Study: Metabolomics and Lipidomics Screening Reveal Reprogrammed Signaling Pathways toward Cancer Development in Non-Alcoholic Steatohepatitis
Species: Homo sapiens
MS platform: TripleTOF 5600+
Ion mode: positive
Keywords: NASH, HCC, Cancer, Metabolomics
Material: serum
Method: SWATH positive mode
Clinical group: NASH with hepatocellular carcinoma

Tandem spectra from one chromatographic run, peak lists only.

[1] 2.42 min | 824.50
112.893   37%
355.077   39%
359.033   100%
549.495   64%
577.518   37%
692.784   36%
696.489   36%
811.710   39%
818.726   56%
822.766   83%

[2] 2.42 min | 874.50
780.466   79%
782.454   68%
796.434   83%
854.723   100%
856.724   93%
863.780   57%
866.785   58%
868.466   72%
868.624   65%
872.610   65%

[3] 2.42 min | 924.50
780.425   60%
900.489   51%
902.519   96%
904.531   56%
906.522   72%
916.552   54%
917.572   70%
920.495   73%
920.826   100%
922.468   87%

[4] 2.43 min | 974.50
748.515   48%
796.386   50%
800.415   88%
802.411   66%
812.394   100%
816.400   84%
862.545   81%
870.523   81%
960.607   73%
966.485   48%

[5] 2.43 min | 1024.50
112.894   44%
219.023   45%
920.547   44%
954.554   72%
956.979   100%
980.494   45%
1016.270   86%
1016.595   69%
1017.648   46%
1019.632   46%

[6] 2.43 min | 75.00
53.003   4%
55.055   4%
57.055   3%
59.057   43%
60.045   100%
61.039   24%
69.043   8%
70.064   4%

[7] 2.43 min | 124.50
56.049   30%
58.065   79%
59.072   20%
61.011   20%
70.065   42%
72.080   28%
84.043   29%
84.079   21%
114.064   17%
118.086   100%

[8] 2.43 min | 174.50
70.065   70%
80.947   22%
85.028   23%
100.075   22%
103.041   20%
118.086   30%
135.003   52%
149.024   22%
157.098   81%
162.113   100%

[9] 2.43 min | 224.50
100.074   8%
135.001   100%
149.021   21%
159.062   8%
164.921   8%
203.051   57%
203.139   10%
205.157   39%
219.172   11%
220.179   15%

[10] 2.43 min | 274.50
80.947   9%
135.001   36%
149.023   100%
150.025   7%
150.977   15%
164.921   16%
203.050   11%
205.085   7%
225.041   6%
258.110   5%

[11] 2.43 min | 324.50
80.947   4%
135.003   100%
150.978   18%
154.971   7%
162.049   4%
164.922   19%
191.042   5%
194.022   15%
203.055   15%
315.004   5%

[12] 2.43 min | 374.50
135.003   100%
149.022   20%
150.977   17%
164.921   18%
203.054   45%
267.001   47%
355.074   65%
356.073   32%
359.031   18%
371.104   34%

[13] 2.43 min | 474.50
135.002   67%
164.919   25%
341.015   74%
342.021   34%
343.013   26%
359.032   83%
429.089   56%
445.119   100%
446.120   44%
447.117   29%

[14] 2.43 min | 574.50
135.003   74%
150.977   35%
164.918   24%
207.021   19%
276.933   19%
304.977   30%
320.951   40%
359.031   100%
360.030   23%
362.933   25%

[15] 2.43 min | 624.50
135.003   45%
150.976   27%
221.083   24%
304.978   23%
355.072   64%
356.072   27%
359.031   59%
610.184   100%
611.182   41%
612.185   49%

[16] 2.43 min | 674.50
135.001   53%
150.977   37%
304.975   76%
359.028   100%
375.010   30%
429.090   30%
558.922   28%
653.467   32%
654.714   35%
660.673   31%

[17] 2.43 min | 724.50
359.029   100%
375.005   39%
482.848   47%
588.953   44%
590.858   72%
702.877   39%
704.880   41%
706.764   40%
714.958   47%
720.481   42%

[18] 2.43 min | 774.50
304.972   48%
359.027   100%
490.654   57%
680.500   39%
680.865   47%
684.505   50%
736.490   52%
758.216   58%
759.221   56%
760.756   36%

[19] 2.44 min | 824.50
383.114   62%
751.646   63%
758.419   87%
810.921   74%
812.395   81%
813.739   87%
814.862   75%
815.771   62%
816.386   100%
818.795   63%

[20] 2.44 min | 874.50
359.033   59%
577.516   100%
578.531   41%
579.534   51%
680.856   33%
780.480   30%
853.625   50%
859.789   37%
860.651   31%
864.737   50%

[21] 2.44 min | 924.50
359.037   49%
768.634   58%
770.617   63%
806.656   60%
906.251   100%
906.779   59%
907.730   45%
908.257   45%
908.674   69%
922.013   92%

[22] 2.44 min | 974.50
739.734   79%
782.461   78%
798.398   64%
814.395   79%
840.622   100%
862.451   86%
950.872   100%
958.604   81%
960.549   70%
960.748   76%

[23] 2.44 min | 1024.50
698.445   100%
780.452   65%
798.417   77%
1013.319   81%
1014.358   80%
1014.686   67%
1016.261   81%
1017.576   54%
1018.396   54%
1020.425   54%

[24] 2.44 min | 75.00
53.002   15%
55.056   8%
56.048   5%
58.064   4%
59.055   85%
60.045   100%
61.039   28%
65.039   4%
69.046   9%
70.065   7%

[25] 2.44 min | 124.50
56.049   29%
58.066   69%
59.072   26%
61.011   20%
70.066   31%
72.082   26%
84.045   40%
104.055   18%
114.067   23%
118.087   100%

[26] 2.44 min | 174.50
56.049   21%
61.010   17%
70.064   73%
80.947   18%
84.080   17%
118.084   32%
135.002   55%
149.022   35%
157.095   90%
162.112   100%

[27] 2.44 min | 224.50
135.002   100%
149.023   13%
164.919   14%
203.054   65%
204.128   8%
205.159   36%
215.017   9%
217.113   8%
219.176   11%
220.183   12%

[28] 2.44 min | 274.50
80.946   10%
135.002   39%
149.023   100%
150.027   13%
150.977   16%
164.921   15%
180.897   9%
203.051   9%
205.087   6%
265.022   5%

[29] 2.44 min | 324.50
80.948   7%
135.003   100%
150.977   18%
154.971   11%
164.921   22%
191.044   6%
194.023   16%
203.053   16%
280.964   6%
301.143   8%

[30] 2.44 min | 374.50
135.003   100%
203.053   51%
247.016   24%
267.000   36%
355.073   81%
356.072   37%
357.069   26%
359.032   39%
371.102   64%
372.103   31%

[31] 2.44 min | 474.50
135.001   98%
147.065   35%
221.082   40%
341.017   100%
342.017   47%
343.011   34%
359.026   67%
429.086   58%
445.117   81%
446.121   32%

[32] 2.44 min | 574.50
135.003   85%
150.975   32%
180.893   21%
304.974   57%
315.001   25%
320.949   28%
336.895   25%
359.029   100%
361.012   22%
364.932   20%

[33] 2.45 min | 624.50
135.004   31%
150.976   21%
355.071   56%
356.075   23%
357.075   20%
359.030   49%
522.918   16%
610.190   100%
611.187   49%
612.184   52%

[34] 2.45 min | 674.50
135.004   90%
150.977   40%
191.041   33%
194.024   32%
203.055   41%
304.978   60%
341.015   57%
359.034   100%
362.930   39%
388.945   34%

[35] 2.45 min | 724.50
135.002   66%
219.023   51%
304.975   71%
359.031   100%
570.749   68%
586.948   64%
588.966   58%
590.887   75%
622.784   83%
706.752   76%

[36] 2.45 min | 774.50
203.051   45%
359.028   100%
540.802   78%
588.828   44%
680.503   69%
724.481   53%
758.227   83%
759.210   54%
760.225   81%
766.700   87%

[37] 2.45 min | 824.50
359.029   100%
577.529   52%
658.494   38%
774.623   51%
804.634   42%
809.728   57%
814.412   91%
814.794   48%
818.803   38%
820.779   62%

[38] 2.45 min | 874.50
219.029   48%
359.023   91%
577.515   77%
579.539   69%
782.474   75%
852.810   100%
854.778   58%
864.810   78%
870.718   56%
872.870   46%

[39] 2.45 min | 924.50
706.620   66%
768.687   100%
826.437   80%
900.800   67%
902.613   100%
906.556   67%
907.827   67%
908.528   67%
914.587   67%
921.975   59%

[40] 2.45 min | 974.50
796.417   49%
802.453   52%
881.482   62%
952.741   46%
954.306   54%
956.558   100%
958.600   40%
961.461   57%
963.445   36%
971.457   58%

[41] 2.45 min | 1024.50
798.438   45%
830.734   100%
866.473   56%
1006.416   90%
1006.577   40%
1007.617   90%
1009.566   40%
1014.631   41%
1016.269   40%
1018.639   40%

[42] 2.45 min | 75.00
53.000   8%
55.053   7%
56.048   5%
59.052   42%
60.043   100%
61.038   34%
65.038   4%
69.045   7%
70.063   6%
71.048   6%

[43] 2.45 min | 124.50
56.049   22%
58.065   69%
59.072   23%
61.010   18%
70.065   34%
72.080   24%
84.043   33%
84.080   18%
114.064   20%
118.086   100%

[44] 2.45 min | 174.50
56.049   18%
70.064   70%
80.947   19%
84.080   22%
85.027   24%
103.037   22%
118.085   22%
135.001   52%
157.096   94%
162.111   100%

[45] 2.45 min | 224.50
135.002   100%
149.023   23%
164.920   12%
177.057   9%
191.044   11%
203.053   59%
203.142   14%
205.160   39%
219.175   16%
220.183   11%

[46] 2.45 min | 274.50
80.948   11%
121.028   6%
135.003   30%
149.024   100%
150.028   10%
150.977   13%
164.921   13%
203.052   8%
205.087   9%
258.113   6%

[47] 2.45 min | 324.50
80.946   6%
135.001   100%
150.976   16%
154.968   8%
164.919   22%
194.019   17%
203.051   18%
301.141   8%
304.977   6%
315.013   5%

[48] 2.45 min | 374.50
135.001   100%
149.021   25%
150.974   20%
203.051   43%
266.997   55%
355.068   78%
356.071   29%
357.063   22%
359.029   23%
371.100   45%

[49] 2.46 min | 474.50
135.004   98%
147.066   30%
150.977   33%
304.977   29%
341.020   100%
342.024   38%
359.030   58%
429.091   39%
445.120   60%
446.117   28%

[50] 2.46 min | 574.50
135.005   94%
150.978   46%
191.040   23%
203.052   41%
276.933   41%
304.977   70%
334.894   24%
338.924   24%
359.036   100%
388.948   23%

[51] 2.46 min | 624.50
135.001   32%
150.974   27%
266.998   17%
304.971   23%
355.067   61%
356.068   32%
359.025   52%
610.181   100%
611.181   46%
612.183   45%

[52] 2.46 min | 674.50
135.002   100%
150.972   44%
194.026   41%
304.975   51%
341.016   40%
359.030   99%
404.958   39%
429.083   60%
658.714   41%
660.831   48%

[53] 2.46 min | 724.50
219.026   34%
304.979   50%
359.031   100%
534.895   55%
592.848   52%
604.818   35%
618.908   35%
706.662   41%
709.608   36%
710.777   34%

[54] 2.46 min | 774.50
359.029   100%
448.664   49%
490.659   60%
562.596   64%
606.905   44%
754.495   49%
756.653   57%
758.221   68%
759.220   57%
760.855   49%

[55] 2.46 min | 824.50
359.027   69%
551.520   64%
710.834   64%
756.438   100%
808.702   85%
810.651   68%
815.576   86%
818.632   77%
818.792   78%
820.797   95%

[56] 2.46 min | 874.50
798.443   54%
829.659   40%
830.681   38%
850.776   61%
855.711   36%
855.841   62%
860.696   100%
862.533   41%
862.649   39%
870.764   39%

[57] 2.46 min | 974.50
666.517   58%
782.430   68%
877.662   90%
950.736   74%
958.542   87%
958.597   62%
960.591   82%
964.564   100%
968.572   63%
971.616   88%

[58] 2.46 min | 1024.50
784.436   27%
800.409   35%
854.683   49%
904.638   38%
1000.439   33%
1002.406   59%
1014.451   27%
1016.269   40%
1018.684   27%
1020.479   100%

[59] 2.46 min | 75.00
53.002   6%
55.054   4%
58.062   3%
59.058   30%
60.043   100%
61.025   3%
61.040   18%
69.045   8%

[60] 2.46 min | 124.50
56.050   35%
58.065   100%
59.073   29%
61.012   30%
70.065   32%
72.080   17%
84.044   42%
84.081   21%
114.067   21%
118.087   99%

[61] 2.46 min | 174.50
56.049   20%
70.065   73%
85.027   17%
100.075   23%
118.085   24%
135.001   42%
149.023   22%
157.096   96%
162.111   100%
169.034   28%

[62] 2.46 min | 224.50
69.068   14%
129.069   12%
135.002   100%
149.023   30%
164.920   16%
203.052   46%
203.143   11%
205.157   52%
219.175   13%
220.185   15%

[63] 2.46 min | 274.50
80.947   12%
135.004   41%
149.024   100%
150.028   13%
150.978   20%
164.921   21%
203.054   11%
205.086   11%
258.112   7%
267.064   7%

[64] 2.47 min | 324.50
135.002   100%
150.977   17%
154.967   11%
164.920   25%
191.040   6%
194.021   16%
194.962   5%
203.052   17%
258.985   8%
301.139   5%

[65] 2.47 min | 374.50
135.003   100%
149.023   16%
150.976   21%
164.920   18%
194.022   16%
203.053   41%
266.999   53%
355.071   71%
356.069   28%
371.101   34%

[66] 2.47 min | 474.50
135.003   80%
150.975   33%
221.086   33%
341.018   91%
359.029   72%
369.118   33%
429.087   72%
430.083   36%
445.118   100%
446.115   53%

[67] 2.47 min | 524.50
135.002   50%
221.085   21%
281.053   100%
282.053   34%
304.974   29%
359.026   52%
503.103   33%
504.106   22%
505.109   25%
519.146   41%

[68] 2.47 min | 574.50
135.002   100%
150.977   55%
164.921   25%
276.930   25%
304.972   29%
334.894   23%
338.916   32%
359.030   91%
418.052   25%
448.664   23%

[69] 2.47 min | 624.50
135.004   44%
150.976   34%
281.051   29%
338.927   25%
355.075   82%
356.069   39%
359.033   74%
610.189   100%
611.186   67%
612.195   42%

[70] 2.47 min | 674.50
135.002   52%
150.977   49%
203.054   56%
359.030   97%
375.001   52%
429.090   100%
538.796   60%
650.843   69%
656.733   60%
660.903   64%

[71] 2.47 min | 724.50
219.031   38%
359.031   78%
416.993   40%
564.829   68%
588.961   47%
590.852   44%
624.743   52%
656.776   50%
710.782   100%
716.898   37%

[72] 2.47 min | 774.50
304.975   60%
359.034   85%
430.698   62%
432.688   56%
488.663   61%
646.731   57%
756.932   53%
758.229   83%
759.228   100%
762.830   65%

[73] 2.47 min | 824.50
219.023   64%
578.781   58%
640.532   54%
676.631   56%
734.810   55%
802.810   69%
804.728   100%
810.389   81%
810.687   54%
816.847   62%

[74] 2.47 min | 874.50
577.517   72%
578.523   53%
579.530   77%
764.594   47%
850.781   100%
851.268   73%
851.801   62%
852.769   73%
862.721   46%
866.751   46%

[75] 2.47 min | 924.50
705.610   70%
764.653   73%
872.724   98%
903.819   70%
905.700   80%
908.299   75%
912.765   100%
914.589   65%
916.528   80%
922.029   90%

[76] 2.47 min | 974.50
798.426   69%
800.394   61%
810.591   87%
852.545   71%
937.758   57%
958.328   62%
962.723   100%
966.639   57%
967.667   48%
970.415   57%

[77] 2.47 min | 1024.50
662.537   57%
798.415   100%
870.652   52%
898.346   53%
914.707   71%
1001.690   66%
1002.599   56%
1002.773   65%
1012.756   75%
1014.645   75%

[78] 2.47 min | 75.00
53.001   8%
55.054   7%
59.054   58%
60.044   100%
61.038   23%
62.043   5%
65.037   5%
69.042   9%
70.066   5%
73.064   6%

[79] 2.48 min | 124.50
56.049   22%
58.064   65%
59.072   22%
61.010   22%
70.064   30%
72.080   23%
84.044   33%
84.081   20%
114.065   18%
118.086   100%

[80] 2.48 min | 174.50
70.066   72%
84.083   16%
118.089   25%
135.005   40%
141.044   28%
149.024   16%
157.099   100%
162.114   82%
163.041   16%
169.037   56%

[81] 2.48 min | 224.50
135.003   100%
149.024   16%
164.923   15%
169.035   13%
191.034   14%
203.054   57%
203.143   13%
205.158   44%
215.016   15%
220.183   16%

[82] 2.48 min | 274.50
80.946   7%
135.002   34%
149.022   100%
150.025   11%
150.976   14%
164.919   18%
194.022   6%
203.053   8%
205.084   7%
267.057   7%

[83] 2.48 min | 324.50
135.002   100%
150.975   23%
154.970   13%
164.920   27%
191.042   8%
194.021   18%
203.052   22%
258.980   10%
270.961   9%
280.963   10%

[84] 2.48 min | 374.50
135.005   100%
149.025   21%
150.978   23%
164.922   25%
203.053   60%
267.002   68%
267.999   24%
355.074   88%
356.075   36%
371.103   47%

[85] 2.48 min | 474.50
135.003   53%
221.084   22%
341.018   59%
359.032   40%
369.121   27%
429.087   52%
430.090   29%
445.121   100%
446.120   47%
447.124   31%

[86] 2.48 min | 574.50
135.002   72%
150.974   49%
194.023   28%
304.973   41%
336.892   25%
338.923   25%
350.886   27%
359.027   100%
462.913   26%
480.857   35%

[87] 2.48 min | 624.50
150.976   19%
221.083   21%
355.069   71%
356.071   18%
359.028   41%
375.001   18%
610.189   100%
611.181   57%
612.180   37%
613.177   27%

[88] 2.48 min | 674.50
150.976   41%
203.056   42%
359.033   100%
429.095   69%
480.862   39%
551.892   39%
652.816   83%
658.834   41%
662.894   44%
670.602   51%

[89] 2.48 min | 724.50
135.004   63%
203.055   57%
359.033   100%
360.039   47%
564.834   46%
594.850   44%
672.868   68%
700.708   50%
705.805   48%
720.857   44%

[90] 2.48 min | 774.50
359.034   74%
488.651   43%
546.616   100%
562.587   38%
564.586   56%
647.890   37%
666.534   62%
666.855   37%
760.226   38%
770.716   40%

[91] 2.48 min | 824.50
644.759   53%
698.479   56%
700.477   62%
714.675   91%
724.748   57%
806.722   60%
808.683   97%
813.658   100%
814.592   60%
820.828   67%

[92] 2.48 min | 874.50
219.028   58%
776.445   63%
787.668   63%
852.477   66%
852.785   70%
858.806   67%
860.717   56%
862.545   100%
862.723   56%
864.554   66%

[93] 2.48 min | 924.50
728.744   42%
760.640   38%
786.447   53%
816.383   45%
816.649   50%
902.699   41%
908.258   44%
910.848   94%
918.560   57%
922.007   100%

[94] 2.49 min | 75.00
53.001   8%
53.037   4%
55.052   4%
59.051   39%
60.043   100%
61.037   25%
69.042   9%
73.061   4%

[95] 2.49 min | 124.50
56.051   30%
58.066   60%
60.045   23%
61.011   22%
70.065   35%
72.081   26%
73.065   22%
84.045   38%
114.066   26%
118.086   100%

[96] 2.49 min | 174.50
70.066   70%
103.039   22%
133.032   21%
135.004   57%
141.043   26%
152.010   23%
157.098   100%
158.100   21%
162.113   98%
169.038   94%

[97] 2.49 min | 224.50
135.004   100%
149.024   26%
164.921   17%
169.038   20%
203.053   77%
203.145   19%
205.159   53%
215.017   19%
219.174   15%
220.183   22%

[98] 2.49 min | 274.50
80.947   8%
135.002   29%
149.022   100%
150.027   12%
150.975   14%
164.919   11%
203.051   7%
205.085   7%
212.999   5%
258.109   6%

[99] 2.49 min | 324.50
80.946   6%
135.001   100%
142.937   8%
150.974   15%
154.967   8%
164.918   24%
194.019   11%
203.050   14%
234.980   9%
270.959   7%

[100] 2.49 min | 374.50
135.003   100%
149.024   31%
150.978   25%
164.922   24%
203.054   56%
267.000   64%
355.070   83%
356.071   42%
357.071   23%
371.105   33%
